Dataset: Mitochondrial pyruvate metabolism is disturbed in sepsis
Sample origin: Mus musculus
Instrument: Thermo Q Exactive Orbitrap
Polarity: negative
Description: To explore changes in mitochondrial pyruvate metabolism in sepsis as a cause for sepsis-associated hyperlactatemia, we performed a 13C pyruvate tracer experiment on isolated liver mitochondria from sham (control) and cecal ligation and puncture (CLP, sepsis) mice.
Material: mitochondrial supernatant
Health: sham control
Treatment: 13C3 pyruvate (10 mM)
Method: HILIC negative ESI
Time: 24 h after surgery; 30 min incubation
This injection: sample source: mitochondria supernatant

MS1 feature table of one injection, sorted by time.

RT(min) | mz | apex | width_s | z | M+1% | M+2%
24.81 | 184.134 | 3.4e6 | 16 | 1 | 10 | -
24.81 | 213.149 | 9.9e5 | 18 | - | - | -
24.81 | 225.160 | 6.6e5 | 20 | - | - | -
24.81 | 345.274 | 6.2e5 | 36 | - | - | -
24.81 | 140.144 | 3.3e5 | 10 | - | - | -
24.82 | 340.138 | 8.0e5 | 13 | - | - | -
24.82 | 340.174 | 6.9e5 | 63 | - | - | -
24.83 | 283.238 | 1.3e6 | 22 | 1 | 21 | -
24.83 | 344.261 | 7.6e5 | 18 | - | - | -
24.83 | 322.159 | 4.1e5 | 20 | - | - | -
24.84 | 303.199 | 3.8e5 | 60 | - | - | -
24.85 | 244.174 | 5.4e5 | 16 | - | - | -
24.86 | 157.100 | 4.1e5 | 22 | - | - | -
24.88 | 243.170 | 3.8e6 | 17 | - | - | -
24.88 | 302.196 | 2.0e6 | 76 | - | - | -
24.88 | 138.092 | 7.2e5 | 17 | - | - | -
24.89 | 299.204 | 4.6e6 | 17 | - | - | -
24.89 | 315.227 | 6.9e5 | 40 | - | - | -
24.89 | 411.121 | 6.2e5 | 13 | - | - | -
24.89 | 239.111 | 4.3e5 | 14 | - | - | -
24.90 | 324.143 | 9.0e5 | 15 | - | - | -
24.92 | 312.180 | 4.0e6 | 73 | 1 | 18 | -
24.92 | 267.142 | 3.3e5 | 28 | - | - | -
24.93 | 238.108 | 3.5e6 | 14 | - | - | -
24.94 | 296.149 | 1.4e6 | 32 | - | - | -
24.94 | 255.207 | 6.1e5 | 20 | - | - | -
24.95 | 186.077 | 9.4e5 | 27 | - | - | -
24.95 | 236.095 | 3.7e5 | 12 | - | - | -
24.96 | 341.206 | 6.6e5 | 26 | - | - | -
24.97 | 99.009 | 9.6e5 | 137 | - | - | -
24.97 | 209.118 | 7.1e5 | 35 | - | - | -
24.97 | 220.097 | 6.8e5 | 16 | - | - | -
24.97 | 323.196 | 4.1e5 | 91 | - | - | -
24.97 | 427.317 | 3.5e5 | 51 | - | - | -
24.98 | 339.299 | 4.4e6 | 32 | - | - | -
24.98 | 237.160 | 4.5e5 | 36 | - | - | -
24.98 | 226.150 | 3.2e5 | 22 | - | - | -
24.99 | 316.167 | 3.2e5 | 21 | - | - | -
25.00 | 375.277 | 1.1e6 | 30 | 1 | 24 | 37
25.00 | 306.133 | 6.0e5 | 13 | - | - | -
25.00 | 556.360 | 5.3e5 | 15 | - | - | -
25.01 | 329.206 | 1.0e6 | 19 | - | - | -
25.01 | 334.177 | 4.0e5 | 43 | - | - | -
25.01 | 178.124 | 3.5e5 | 26 | - | - | -
25.02 | 510.363 | 6.4e5 | 16 | - | - | -
25.03 | 268.154 | 4.3e6 | 27 | - | - | -
25.03 | 153.092 | 6.2e5 | 32 | - | - | -
25.03 | 312.144 | 3.5e5 | 33 | - | - | -
25.04 | 225.149 | 5.2e5 | 23 | - | - | -
25.04 | 407.254 | 4.5e5 | 21 | - | - | -
25.05 | 144.111 | 5.6e5 | 20 | - | - | -
25.06 | 509.359 | 1.9e6 | 17 | - | - | -
25.06 | 483.307 | 3.3e5 | 23 | - | - | -
25.07 | 321.180 | 6.9e5 | 13 | - | - | -
25.07 | 574.386 | 3.7e5 | 14 | - | - | -
25.08 | 128.072 | 7.6e5 | 26 | - | - | -
25.08 | 269.158 | 6.7e5 | 25 | - | - | -
25.09 | 347.232 | 1.6e6 | 17 | 1 | 24 | -
25.09 | 252.196 | 1.5e6 | 37 | 1 | 19 | -
25.09 | 277.191 | 5.1e5 | 14 | - | - | -
25.09 | 345.201 | 3.3e5 | 18 | - | - | -
25.09 | 315.199 | 3.1e5 | 37 | - | - | -
25.10 | 281.194 | 8.2e6 | 24 | 1 | 7 | -
25.10 | 254.175 | 5.0e6 | 21 | 1 | 15 | -
25.10 | 318.182 | 9.4e5 | 24 | - | - | -
25.10 | 322.163 | 4.5e5 | 37 | - | - | -
25.10 | 199.145 | 3.5e5 | 22 | - | - | -
25.10 | 320.179 | 3.2e5 | 16 | - | - | -
25.11 | 143.108 | 6.1e6 | 21 | - | - | -
25.11 | 413.264 | 7.1e5 | 17 | - | - | -
25.12 | 354.190 | 2.8e6 | 14 | - | - | -
25.13 | 203.056 | 3.4e5 | 85 | - | - | -
25.14 | 253.167 | 5.3e5 | 16 | - | - | -
25.14 | 353.242 | 3.1e5 | 28 | - | - | -
25.15 | 94.981 | 7.4e5 | 83 | - | - | -
25.15 | 355.193 | 5.1e5 | 13 | - | - | -
25.15 | 187.134 | 4.4e5 | 17 | - | - | -
25.15 | 356.078 | 3.4e5 | 12 | - | - | -
25.16 | 338.159 | 3.3e5 | 20 | - | - | -
25.17 | 131.071 | 3.2e5 | 5 | - | - | -
25.18 | 522.355 | 5.2e5 | 16 | - | - | -
25.19 | 352.156 | 7.8e5 | 128 | - | - | -
25.20 | 401.264 | 3.7e5 | 13 | - | - | -
25.22 | 239.176 | 5.6e5 | 17 | - | - | -
25.22 | 294.134 | 3.8e5 | 16 | - | - | -
25.23 | 222.113 | 1.4e6 | 25 | - | - | -
25.24 | 295.201 | 4.7e6 | 21 | 1 | 19 | -
25.24 | 303.227 | 1.1e6 | 18 | - | - | -
25.24 | 201.149 | 4.6e5 | 14 | - | - | -
25.24 | 299.196 | 3.8e5 | 45 | - | - | -
25.24 | 356.261 | 3.3e5 | 24 | - | - | -
25.24 | 230.175 | 3.1e5 | 45 | - | - | -
25.24 | 305.222 | 3.1e5 | 13 | - | - | -
25.25 | 265.131 | 4.0e5 | 16 | - | - | -
25.26 | 284.149 | 2.6e6 | 14 | - | - | -
25.26 | 357.237 | 1.9e6 | 28 | 1 | 22 | -
25.26 | 209.105 | 1.5e6 | 16 | - | - | -
25.26 | 348.193 | 7.5e5 | 13 | - | - | -
25.26 | 344.169 | 5.2e5 | 22 | - | - | -
25.26 | 285.189 | 4.3e5 | 34 | - | - | -
25.26 | 152.072 | 3.2e5 | 87 | - | - | -
25.26 | 239.148 | 3.1e5 | 23 | - | - | -
25.27 | 355.258 | 1.4e6 | 26 | - | - | -
25.27 | 372.321 | 3.7e5 | 32 | - | - | -
25.27 | 412.142 | 3.5e5 | 9 | - | - | -
25.28 | 355.294 | 5.5e5 | 34 | - | - | -
25.28 | 239.128 | 4.4e5 | 17 | - | - | -
25.29 | 284.185 | 2.8e6 | 34 | - | - | -
25.29 | 539.370 | 1.4e6 | 17 | - | - | -
25.29 | 367.295 | 8.6e5 | 22 | - | - | -
25.29 | 298.220 | 3.6e5 | 33 | - | - | -
25.30 | 296.185 | 9.5e6 | 35 | 1 | 18 | -
25.30 | 280.154 | 9.5e5 | 75 | - | - | -
25.30 | 295.238 | 4.5e5 | 23 | - | - | -
25.30 | 285.152 | 4.2e5 | 12 | - | - | -
25.30 | 304.194 | 4.1e5 | 22 | - | - | -
25.30 | 320.185 | 3.1e5 | 14 | - | - | -
25.31 | 625.443 | 8.6e5 | 9 | 1 | 37 | -
25.31 | 208.101 | 4.5e5 | 9 | - | - | -
25.32 | 194.155 | 4.9e5 | 26 | - | - | -
25.32 | 185.118 | 3.6e5 | 15 | - | - | -
25.32 | 394.220 | 3.4e5 | 8 | - | - | -
25.33 | 297.217 | 2.1e6 | 32 | - | - | -
25.33 | 328.248 | 4.8e5 | 18 | - | - | -
25.33 | 241.144 | 4.0e5 | 14 | - | - | -
25.33 | 228.151 | 3.1e5 | 16 | - | - | -
25.34 | 207.150 | 9.5e5 | 22 | - | - | -
25.34 | 540.374 | 4.6e5 | 13 | - | - | -
25.34 | 271.202 | 3.6e5 | 48 | - | - | -
25.34 | 285.217 | 3.3e5 | 21 | - | - | -
25.34 | 400.233 | 3.1e5 | 14 | - | - | -
25.34 | 86.061 | 3.0e5 | 63 | - | - | -
25.35 | 241.191 | 9.7e5 | 18 | - | - | -
25.36 | 301.212 | 9.7e5 | 20 | - | - | -
25.36 | 351.263 | 5.9e5 | 25 | - | - | -
25.37 | 252.160 | 1.9e6 | 87 | 1 | 17 | -
25.37 | 136.077 | 5.5e5 | 35 | - | - | -
25.37 | 172.958 | 5.1e5 | 56 | - | - | -
25.38 | 425.337 | 7.0e6 | 18 | - | - | -
25.38 | 328.230 | 3.8e5 | 16 | - | - | -
25.39 | 312.126 | 1.3e6 | 13 | - | - | -
25.40 | 303.191 | 2.6e6 | 24 | - | - | -
25.40 | 553.385 | 1.4e6 | 10 | 1 | 35 | -
25.40 | 484.339 | 5.3e5 | 17 | - | - | -
25.40 | 537.354 | 3.6e5 | 14 | - | - | -
25.40 | 271.173 | 3.3e5 | 19 | - | - | -
25.40 | 521.359 | 3.1e5 | 10 | - | - | -
25.40 | 481.328 | 1.2e6 | 11 | - | - | -
25.40 | 498.354 | 8.2e5 | 12 | - | - | -
25.40 | 536.370 | 4.8e5 | 11 | - | - | -
25.41 | 184.170 | 1.6e6 | 15 | - | - | -
25.41 | 467.312 | 9.5e5 | 15 | 1 | 28 | -
25.42 | 257.186 | 3.5e6 | 20 | - | - | -
25.42 | 363.227 | 3.7e5 | 12 | - | - | -
25.43 | 580.470 | 5.8e5 | 13 | - | - | -
25.45 | 154.124 | 1.1e6 | 13 | - | - | -
25.45 | 236.201 | 6.3e5 | 16 | - | - | -
25.45 | 264.243 | 5.8e5 | 28 | - | - | -
25.45 | 240.153 | 4.3e5 | 9 | - | - | -
25.45 | 209.154 | 3.8e5 | 11 | - | - | -
25.46 | 426.340 | 1.8e6 | 18 | - | - | -
25.46 | 253.144 | 1.1e6 | 14 | - | - | -
25.46 | 210.113 | 9.8e5 | 95 | - | - | -
25.47 | 523.375 | 1.3e6 | 14 | 1 | 31 | -
25.47 | 399.285 | 3.6e5 | 21 | - | - | -
25.48 | 317.206 | 1.6e6 | 21 | 1 | 15 | -
25.48 | 413.301 | 9.9e5 | 18 | - | - | -
25.48 | 272.149 | 6.9e5 | 17 | - | - | -
25.48 | 482.331 | 3.3e5 | 9 | - | - | -
25.49 | 98.061 | 4.1e6 | 37 | - | - | -
25.49 | 325.212 | 1.3e6 | 34 | - | - | -
25.49 | 344.261 | 1.1e6 | 19 | - | - | -
25.49 | 258.189 | 4.9e5 | 18 | - | - | -
25.49 | 310.237 | 4.6e5 | 24 | - | - | -
25.50 | 291.170 | 3.9e5 | 13 | - | - | -
25.51 | 345.245 | 2.3e6 | 21 | - | - | -
25.51 | 525.391 | 2.0e6 | 10 | 1 | 30 | -
25.51 | 171.150 | 2.0e6 | 18 | - | - | -
25.51 | 343.230 | 1.6e6 | 61 | - | - | -
25.51 | 371.253 | 1.4e6 | 19 | - | - | -
25.51 | 511.375 | 1.3e6 | 17 | 1 | 30 | -
25.52 | 255.171 | 5.0e5 | 44 | - | - | -
25.52 | 371.290 | 3.6e5 | 59 | - | - | -
25.52 | 240.153 | 3.1e5 | 5 | - | - | -
25.53 | 343.258 | 5.2e6 | 21 | - | - | -
25.53 | 234.121 | 3.4e5 | 15 | - | - | -
25.53 | 293.162 | 3.2e5 | 17 | - | - | -
25.54 | 344.242 | 1.1e7 | 24 | - | - | -
25.55 | 283.238 | 2.3e6 | 45 | 1 | 17 | -
25.55 | 320.198 | 1.1e6 | 22 | - | - | -
25.55 | 350.232 | 9.6e5 | 13 | - | - | -
25.55 | 213.149 | 8.4e5 | 20 | - | - | -
25.55 | 386.253 | 3.9e5 | 37 | - | - | -
25.55 | 315.179 | 3.7e5 | 10 | - | - | -
25.55 | 206.155 | 3.2e5 | 17 | - | - | -
25.56 | 142.124 | 6.8e6 | 25 | 1 | 9 | -
25.56 | 198.150 | 3.4e6 | 26 | 1 | 12 | -
25.56 | 233.118 | 2.5e6 | 16 | - | - | -
25.56 | 139.076 | 1.1e6 | 45 | - | - | -
25.56 | 160.893 | 4.9e5 | 104 | - | - | -
25.56 | 134.025 | 4.6e5 | 90 | - | - | -
25.56 | 126.092 | 4.0e5 | 18 | - | - | -
25.56 | 119.025 | 3.5e5 | 3 | - | - | -
25.56 | 174.019 | 3.3e5 | 64 | - | - | -
25.56 | 144.111 | 3.2e5 | 12 | - | - | -
25.57 | 260.165 | 6.6e5 | 17 | - | - | -
25.58 | 397.306 | 1.2e6 | 58 | - | - | -
25.59 | 342.190 | 8.3e5 | 45 | - | - | -
25.59 | 338.288 | 5.1e5 | 40 | - | - | -
25.59 | 356.278 | 4.2e5 | 37 | - | - | -
25.60 | 297.181 | 3.6e5 | 22 | - | - | -
25.62 | 342.299 | 7.5e6 | 17 | - | - | -
25.62 | 337.284 | 2.3e6 | 44 | - | - | -
25.62 | 339.227 | 1.7e6 | 24 | 1 | 21 | -
25.62 | 255.179 | 4.0e5 | 32 | - | - | -
25.68 | 343.303 | 1.6e6 | 17 | - | - | -
25.69 | 211.134 | 6.6e6 | 21 | 1 | 13 | -
25.69 | 183.139 | 1.4e6 | 35 | - | - | -
25.69 | 283.173 | 4.7e5 | 29 | - | - | -
25.69 | 127.113 | 4.6e5 | 20 | - | - | -
25.69 | 398.309 | 3.4e5 | 29 | - | - | -
25.70 | 226.181 | 1.8e6 | 38 | 1 | 14 | -
25.71 | 227.128 | 1.8e6 | 14 | 1 | 15 | -
25.71 | 201.149 | 1.4e6 | 14 | - | - | -
25.72 | 328.284 | 4.8e6 | 17 | 1 | 22 | -
25.72 | 282.170 | 2.8e6 | 90 | - | - | -
25.73 | 193.123 | 5.7e5 | 20 | - | - | -
25.73 | 495.343 | 3.2e5 | 25 | - | - | -
25.76 | 283.210 | 3.8e6 | 32 | - | - | -
25.76 | 337.211 | 9.4e5 | 13 | - | - | -
25.76 | 282.198 | 3.8e5 | 18 | - | - | -
25.76 | 216.160 | 3.8e5 | 13 | - | - | -
25.79 | 214.144 | 2.4e6 | 42 | 1 | 13 | -
25.79 | 196.134 | 2.3e6 | 33 | - | - | -
25.79 | 286.201 | 1.7e6 | 28 | - | - | -
25.79 | 363.227 | 8.0e5 | 16 | - | - | -
25.79 | 196.170 | 6.3e5 | 18 | - | - | -
25.79 | 284.214 | 3.2e5 | 17 | - | - | -
25.80 | 243.159 | 1.1e6 | 10 | - | - | -
25.80 | 318.227 | 9.4e5 | 56 | - | - | -
25.80 | 338.195 | 8.9e5 | 38 | - | - | -
25.80 | 324.180 | 8.0e5 | 66 | - | - | -
25.80 | 262.144 | 5.8e5 | 16 | - | - | -
25.80 | 304.167 | 3.7e5 | 25 | - | - | -
25.81 | 327.227 | 2.0e6 | 39 | 1 | 18 | -
25.82 | 223.133 | 1.0e6 | 17 | - | - | -
25.83 | 220.134 | 5.0e5 | 59 | - | - | -
25.85 | 243.179 | 2.0e6 | 16 | - | - | -
25.85 | 100.077 | 8.9e5 | 70 | - | - | -
25.85 | 359.225 | 4.0e5 | 67 | - | - | -
25.86 | 359.253 | 1.4e6 | 38 | - | - | -
25.86 | 297.046 | 4.1e5 | 14 | - | - | -
25.87 | 308.185 | 1.6e6 | 28 | 1 | 17 | -
25.87 | 185.118 | 4.1e5 | 15 | - | - | -
25.87 | 250.217 | 4.1e5 | 12 | - | - | -
25.87 | 325.284 | 4.0e5 | 40 | - | - | -
25.87 | 156.895 | 3.8e5 | 113 | - | - | -
25.87 | 251.152 | 3.3e5 | 15 | - | - | -
25.88 | 176.909 | 8.6e5 | 100 | - | - | -
25.88 | 117.925 | 3.1e5 | 13 | - | - | -
25.88 | 298.274 | 1.2e6 | 28 | 1 | 24 | -
25.88 | 368.206 | 4.9e5 | 71 | - | - | -
25.88 | 159.894 | 4.0e5 | 114 | - | - | -
25.89 | 102.056 | 2.1e6 | 18 | - | - | -
25.89 | 192.139 | 9.2e5 | 39 | - | - | -
25.89 | 155.108 | 8.6e5 | 22 | - | - | -
25.89 | 383.290 | 5.8e5 | 34 | - | - | -
25.89 | 283.190 | 4.1e5 | 18 | - | - | -
25.89 | 269.222 | 3.5e5 | 29 | - | - | -
25.90 | 310.201 | 8.7e6 | 16 | 1 | 17 | -
25.90 | 241.056 | 2.7e6 | 14 | - | - | -
25.90 | 240.196 | 3.6e5 | 17 | - | - | -
25.90 | 197.137 | 3.1e5 | 16 | - | - | -
25.92 | 225.025 | 7.7e5 | 15 | - | - | -
25.92 | 445.186 | 3.8e5 | 11 | - | - | -
25.93 | 329.243 | 2.0e6 | 19 | - | - | -
25.93 | 350.195 | 4.0e5 | 114 | - | - | -
25.93 | 415.353 | 3.2e5 | 21 | - | - | -
25.94 | 411.321 | 6.9e5 | 63 | - | - | -
25.94 | 357.310 | 6.4e5 | 48 | - | - | -
25.94 | 393.238 | 3.4e5 | 28 | - | - | -
25.95 | 223.028 | 8.0e6 | 14 | 1 | 5 | -
25.95 | 240.059 | 4.0e6 | 14 | 1 | 6 | 7
25.95 | 283.103 | 2.5e6 | 126 | - | - | -
25.95 | 186.150 | 1.8e6 | 31 | - | - | -
25.95 | 224.027 | 1.2e6 | 14 | - | - | -
25.95 | 335.209 | 5.7e5 | 16 | - | - | -
25.95 | 321.253 | 5.2e5 | 20 | - | - | -
25.95 | 178.911 | 3.9e5 | 78 | - | - | -
25.95 | 309.181 | 3.8e5 | 27 | - | - | -
25.95 | 248.165 | 3.2e5 | 69 | - | - | -
25.95 | 220.097 | 3.1e5 | 21 | - | - | -
25.96 | 264.196 | 2.4e6 | 51 | 1 | 18 | -
25.96 | 267.207 | 7.6e5 | 41 | - | - | -
25.96 | 291.170 | 6.6e5 | 18 | - | - | -
25.96 | 325.200 | 5.7e5 | 18 | - | - | -
25.96 | 342.246 | 4.2e5 | 31 | - | - | -
25.96 | 330.246 | 3.7e5 | 16 | - | - | -
25.96 | 172.909 | 3.3e5 | 60 | - | - | -
25.96 | 336.193 | 3.1e5 | 16 | - | - | -
25.97 | 370.233 | 4.7e5 | 17 | - | - | -
25.98 | 339.190 | 3.9e5 | 7 | - | - | -
25.98 | 319.214 | 3.1e5 | 12 | - | - | -
25.99 | 484.375 | 4.6e5 | 18 | - | - | -
25.99 | 343.222 | 3.0e5 | 12 | - | - | -
26.00 | 282.225 | 4.2e5 | 26 | - | - | -
26.01 | 112.002 | 3.4e5 | 58 | - | - | -
26.03 | 334.248 | 3.4e6 | 17 | - | - | -
26.03 | 292.191 | 1.6e6 | 14 | - | - | -
26.03 | 316.211 | 1.3e6 | 25 | - | - | -
26.04 | 173.909 | 6.1e5 | 95 | - | - | -
26.04 | 399.285 | 3.3e5 | 35 | - | - | -
26.04 | 453.441 | 3.3e5 | 11 | - | - | -
26.04 | 271.173 | 3.0e5 | 20 | - | - | -
26.06 | 174.908 | 6.1e5 | 90 | - | - | -
26.06 | 170.910 | 5.4e5 | 87 | - | - | -
26.06 | 327.264 | 5.2e5 | 17 | - | - | -
26.07 | 322.201 | 8.1e5 | 24 | - | - | -
26.07 | 335.251 | 6.9e5 | 18 | - | - | -
26.07 | 380.206 | 3.6e5 | 68 | - | - | -
26.07 | 397.233 | 3.4e5 | 37 | - | - | -
26.07 | 260.165 | 3.2e5 | 16 | - | - | -
26.08 | 314.232 | 8.7e5 | 49 | - | - | -
26.08 | 427.353 | 5.2e5 | 35 | - | - | -
26.08 | 281.175 | 3.3e5 | 18 | - | - | -
26.08 | 353.315 | 3.1e5 | 20 | - | - | -
26.09 | 182.155 | 3.5e5 | 13 | - | - | -
26.09 | 396.311 | 3.1e5 | 16 | - | - | -
26.10 | 175.910 | 3.8e5 | 70 | - | - | -
26.11 | 423.321 | 3.2e5 | 48 | - | - | -
26.12 | 354.226 | 7.9e6 | 19 | 1 | 21 | -
26.12 | 237.136 | 5.6e5 | 29 | - | - | -
26.12 | 271.202 | 3.2e5 | 26 | - | - | -
26.12 | 223.121 | 3.2e5 | 13 | - | - | -
26.13 | 385.305 | 3.6e6 | 32 | 1 | 23 | -
26.13 | 327.191 | 3.1e5 | 19 | - | - | -
26.13 | 381.310 | 3.1e5 | 24 | - | - | -
26.14 | 124.040 | 3.7e5 | 180 | - | - | -
26.15 | 187.134 | 7.9e5 | 16 | - | - | -
26.15 | 255.179 | 4.3e5 | 33 | - | - | -
26.16 | 279.170 | 3.8e5 | 10 | - | - | -
26.17 | 296.204 | 3.1e5 | 28 | - | - | -
26.18 | 387.276 | 3.6e5 | 12 | - | - | -
26.20 | 185.118 | 4.0e5 | 11 | - | - | -
26.20 | 167.071 | 3.6e5 | 21 | - | - | -
26.21 | 368.315 | 6.2e5 | 17 | - | - | -
26.21 | 359.209 | 4.3e5 | 19 | - | - | -
26.21 | 257.194 | 3.8e5 | 24 | - | - | -
26.21 | 346.258 | 3.5e5 | 22 | - | - | -
26.21 | 313.164 | 3.3e5 | 10 | - | - | -
26.22 | 239.067 | 3.0e6 | 12 | 1 | 11 | -
26.22 | 140.108 | 2.2e6 | 21 | - | - | -
26.22 | 365.243 | 2.1e6 | 21 | 1 | 20 | -
26.22 | 393.347 | 3.7e5 | 26 | - | - | -
26.23 | 224.129 | 3.5e6 | 25 | - | - | -
26.23 | 395.254 | 1.2e6 | 13 | 1 | 25 | -
26.23 | 194.155 | 8.4e5 | 20 | - | - | -
26.23 | 354.263 | 3.1e5 | 17 | - | - | -
26.24 | 326.196 | 2.2e6 | 137 | 1 | 20 | -
26.24 | 296.131 | 5.0e5 | 21 | - | - | -
26.24 | 303.227 | 3.6e5 | 14 | - | - | -
26.25 | 279.207 | 1.5e6 | 27 | - | - | -
26.25 | 429.296 | 3.1e5 | 20 | - | - | -
26.26 | 221.154 | 8.9e5 | 13 | - | - | -
26.26 | 335.232 | 6.2e5 | 51 | - | - | -
26.26 | 255.171 | 4.0e5 | 43 | - | - | -
26.26 | 225.160 | 3.2e5 | 16 | - | - | -
26.27 | 383.253 | 4.9e6 | 22 | 1 | 24 | -
26.27 | 416.021 | 1.5e6 | 16 | - | - | -
26.27 | 143.127 | 3.9e5 | 13 | - | - | -
26.27 | 224.075 | 3.5e5 | 17 | - | - | -
26.28 | 324.180 | 4.0e5 | 42 | - | - | -
26.29 | 326.232 | 8.1e6 | 20 | 1 | 19 | -
26.29 | 323.232 | 3.0e6 | 22 | - | - | -
26.29 | 264.160 | 6.6e5 | 59 | - | - | -
26.29 | 220.146 | 4.0e5 | 12 | - | - | -
26.30 | 225.132 | 5.4e5 | 22 | - | - | -
26.32 | 351.227 | 5.3e5 | 79 | - | - | -
26.32 | 221.165 | 3.1e5 | 9 | - | - | -
26.33 | 236.105 | 1.1e6 | 13 | - | - | -
26.33 | 324.235 | 5.9e5 | 24 | - | - | -
26.35 | 251.176 | 5.1e5 | 23 | - | - | -
26.35 | 280.210 | 3.2e5 | 13 | - | - | -
26.35 | 183.186 | 1.7e6 | 13 | - | - | -
26.35 | 384.201 | 4.9e5 | 18 | - | - | -
26.36 | 181.171 | 3.8e5 | 13 | - | - | -
26.37 | 309.253 | 4.9e5 | 14 | - | - | -
26.37 | 298.220 | 3.3e5 | 18 | - | - | -
26.38 | 250.180 | 1.1e6 | 43 | - | - | -
26.38 | 315.191 | 7.3e5 | 22 | - | - | -
26.38 | 425.301 | 3.1e5 | 10 | - | - | -
26.39 | 227.176 | 1.7e6 | 15 | - | - | -
26.39 | 309.169 | 6.7e5 | 14 | - | - | -
26.39 | 239.165 | 5.9e5 | 21 | - | - | -
26.40 | 237.132 | 6.3e5 | 20 | - | - | -
26.40 | 387.248 | 4.0e5 | 22 | - | - | -
26.41 | 357.209 | 3.2e5 | 21 | - | - | -
26.42 | 381.238 | 6.4e5 | 60 | - | - | -
26.42 | 435.285 | 4.2e5 | 28 | - | - | -
26.43 | 250.144 | 1.2e6 | 36 | - | - | -
